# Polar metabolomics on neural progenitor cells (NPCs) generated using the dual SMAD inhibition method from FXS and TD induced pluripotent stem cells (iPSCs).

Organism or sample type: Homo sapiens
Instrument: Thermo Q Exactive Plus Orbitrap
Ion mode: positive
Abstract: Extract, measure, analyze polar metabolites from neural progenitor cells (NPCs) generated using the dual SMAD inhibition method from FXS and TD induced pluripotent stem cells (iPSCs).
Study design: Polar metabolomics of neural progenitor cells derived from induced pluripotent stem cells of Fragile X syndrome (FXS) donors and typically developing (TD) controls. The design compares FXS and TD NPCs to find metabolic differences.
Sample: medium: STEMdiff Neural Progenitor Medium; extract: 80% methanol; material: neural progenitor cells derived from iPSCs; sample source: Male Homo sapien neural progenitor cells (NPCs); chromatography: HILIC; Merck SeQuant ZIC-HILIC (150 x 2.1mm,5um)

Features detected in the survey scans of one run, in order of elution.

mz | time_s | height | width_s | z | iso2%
254.069 | 445 | 1.7e5 | 10 | - | -
308.045 | 445 | 1.5e5 | 9 | - | -
330.129 | 445 | 1.5e5 | 13 | - | -
241.032 | 445 | 1.3e5 | 9 | - | -
255.107 | 445 | 1.3e5 | 9 | - | -
295.041 | 445 | 1.3e5 | 9 | - | -
387.019 | 445 | 1.1e5 | 9 | - | -
213.094 | 445 | 1.1e5 | 23 | - | -
227.102 | 445 | 1.0e5 | 33 | - | -
260.124 | 445 | 1.0e5 | 17 | - | -
228.144 | 445 | 9.9e4 | 7 | - | -
225.071 | 445 | 9.2e4 | 20 | - | -
362.211 | 445 | 7.2e4 | 61 | - | -
418.208 | 445 | 7.1e4 | 6 | - | -
141.006 | 445 | 5.2e4 | 11 | - | -
222.116 | 447 | 5.0e5 | 36 | - | -
80.948 | 447 | 4.9e5 | 23 | - | -
286.063 | 447 | 4.3e5 | 10 | - | -
262.128 | 447 | 4.1e5 | 10 | - | -
382.063 | 447 | 2.9e5 | 10 | - | -
237.163 | 447 | 1.6e5 | 82 | - | -
391.960 | 447 | 1.6e5 | 13 | - | -
332.075 | 447 | 1.5e5 | 10 | - | -
472.239 | 447 | 1.3e5 | 10 | - | -
330.082 | 447 | 1.3e5 | 11 | - | -
373.151 | 447 | 1.2e5 | 7 | - | -
272.134 | 447 | 1.2e5 | 9 | - | -
289.048 | 447 | 1.1e5 | 31 | - | -
215.094 | 447 | 7.9e4 | 26 | - | -
189.094 | 447 | 7.2e4 | 6 | - | -
211.096 | 447 | 5.5e4 | 13 | - | -
223.173 | 447 | 4.6e4 | 13 | - | -
303.090 | 448 | 5.7e5 | 11 | - | -
251.039 | 448 | 3.6e5 | 10 | - | -
182.048 | 448 | 3.5e5 | 9 | - | -
447.171 | 448 | 2.2e5 | 9 | - | -
198.011 | 448 | 1.7e5 | 21 | - | -
264.107 | 448 | 1.7e5 | 18 | - | -
192.086 | 448 | 1.5e5 | 14 | - | -
182.033 | 448 | 1.3e5 | 28 | - | -
379.127 | 448 | 1.1e5 | 16 | - | -
269.049 | 448 | 1.0e5 | 10 | - | -
251.069 | 448 | 1.0e5 | 23 | - | -
220.064 | 448 | 9.8e4 | 19 | - | -
329.016 | 448 | 9.6e4 | 9 | - | -
198.965 | 448 | 9.1e4 | 18 | - | -
164.930 | 448 | 7.6e4 | 7 | - | -
663.453 | 448 | 6.9e4 | 31 | - | -
407.063 | 448 | 6.8e4 | 7 | - | -
267.137 | 449 | 6.6e5 | 13 | 1 | -
111.044 | 449 | 4.5e5 | 16 | - | -
226.109 | 449 | 1.6e5 | 13 | - | -
408.059 | 449 | 1.5e5 | 9 | - | -
76.040 | 449 | 1.4e5 | 58 | - | -
209.083 | 449 | 1.4e5 | 13 | - | -
96.922 | 449 | 1.3e5 | 20 | - | -
173.061 | 449 | 8.5e4 | 9 | - | -
234.108 | 449 | 7.4e4 | 13 | - | -
312.986 | 449 | 7.2e4 | 10 | - | -
158.117 | 449 | 7.0e4 | 60 | - | -
165.002 | 449 | 6.8e4 | 7 | - | -
158.981 | 449 | 6.7e4 | 17 | - | -
206.103 | 449 | 6.3e4 | 9 | - | -
208.045 | 449 | 5.8e4 | 10 | - | -
488.394 | 449 | 4.6e4 | 16 | - | -
147.065 | 451 | 4.5e5 | 14 | - | -
236.150 | 451 | 4.4e5 | 13 | 2 | -
83.050 | 451 | 3.1e5 | 16 | - | -
313.983 | 451 | 2.5e5 | 10 | - | -
82.945 | 451 | 2.0e5 | 21 | - | -
99.044 | 451 | 1.7e5 | 16 | - | -
350.101 | 451 | 1.6e5 | 11 | - | -
139.087 | 451 | 9.6e4 | 58 | - | -
101.060 | 451 | 9.1e4 | 64 | - | -
230.186 | 451 | 8.8e4 | 10 | - | -
270.119 | 451 | 8.6e4 | 20 | - | -
163.071 | 451 | 7.7e4 | 10 | - | -
203.006 | 451 | 7.2e4 | 7 | - | -
471.292 | 451 | 4.8e4 | 7 | - | -
165.076 | 452 | 6.9e5 | 16 | - | -
174.087 | 452 | 2.8e5 | 20 | - | -
200.113 | 452 | 1.7e5 | 14 | - | -
214.099 | 452 | 1.6e5 | 26 | - | -
196.007 | 452 | 1.2e5 | 18 | - | -
190.034 | 452 | 8.2e4 | 17 | - | -
170.117 | 452 | 5.8e4 | 27 | - | -
178.061 | 454 | 3.5e5 | 10 | - | -
81.034 | 454 | 1.4e5 | 14 | - | -
178.059 | 454 | 9.9e4 | 6 | - | -
167.107 | 454 | 8.3e4 | 57 | - | -
280.162 | 454 | 7.3e4 | 46 | - | -
170.081 | 454 | 6.1e4 | 10 | - | -
241.129 | 455 | 5.1e5 | 11 | - | -
231.097 | 455 | 3.6e5 | 26 | - | -
178.123 | 455 | 2.8e5 | 36 | - | -
156.065 | 455 | 1.3e5 | 16 | - | -
212.105 | 455 | 1.3e5 | 21 | - | -
214.253 | 455 | 6.8e4 | 41 | - | -
154.980 | 455 | 6.1e4 | 16 | - | -
131.082 | 455 | 6.0e4 | 8 | - | -
